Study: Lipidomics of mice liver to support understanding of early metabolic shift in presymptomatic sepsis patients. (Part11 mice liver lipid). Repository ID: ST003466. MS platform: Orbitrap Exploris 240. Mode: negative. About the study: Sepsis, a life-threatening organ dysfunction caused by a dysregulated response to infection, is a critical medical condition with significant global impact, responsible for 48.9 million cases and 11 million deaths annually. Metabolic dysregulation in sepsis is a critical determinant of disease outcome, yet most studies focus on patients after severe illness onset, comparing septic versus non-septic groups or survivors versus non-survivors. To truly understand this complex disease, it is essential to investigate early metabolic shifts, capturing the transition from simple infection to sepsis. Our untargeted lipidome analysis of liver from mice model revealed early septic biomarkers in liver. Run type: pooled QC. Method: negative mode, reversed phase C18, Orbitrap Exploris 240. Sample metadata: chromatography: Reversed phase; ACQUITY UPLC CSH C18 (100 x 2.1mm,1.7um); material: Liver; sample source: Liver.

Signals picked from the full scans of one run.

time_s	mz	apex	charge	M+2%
493	1088.127	2.9e5	-	-
493	714.147	2.7e5	-	-
494	757.191	3.7e5	1	64
494	1131.133	2.5e5	1	86
494	1019.222	2.2e5	-	-
494	803.103	1.7e5	-	-
494	1046.116	1.5e5	-	-
495	878.122	2.8e5	1	-
495	877.121	2.7e5	-	-
495	829.194	2.3e5	1	59
495	969.171	1.9e5	-	-
495	1092.105	1.9e5	-	-
495	814.499	1.5e5	1	-
495	820.188	5.1e5	1	62
495	1085.128	4.8e5	1	103
495	445.085	3.8e5	-	-
495	1090.111	2.0e5	-	-
495	715.145	1.6e5	-	-
495	847.088	1.4e5	-	-
496	875.158	1.3e6	1	20
496	793.169	7.2e5	1	98
496	1089.125	1.8e5	-	-
497	937.181	7.0e5	1	75
497	892.085	6.2e5	1	85
497	902.114	5.0e5	-	-
497	882.057	1.7e5	1	101
497	1036.090	1.6e5	-	-
497	899.565	3.4e5	1	21
497	568.495	3.2e5	1	-
497	904.109	2.0e5	-	-
498	843.166	2.4e5	1	64
499	1005.161	2.3e5	1	-
499	1055.154	2.1e5	1	24
500	1007.151	3.3e5	1	71
501	893.158	1.2e6	1	75
501	931.140	3.2e5	-	-
501	929.132	2.7e5	1	-
501	963.121	2.2e5	1	80
501	992.072	1.6e5	1	74
501	933.129	2.7e5	-	-
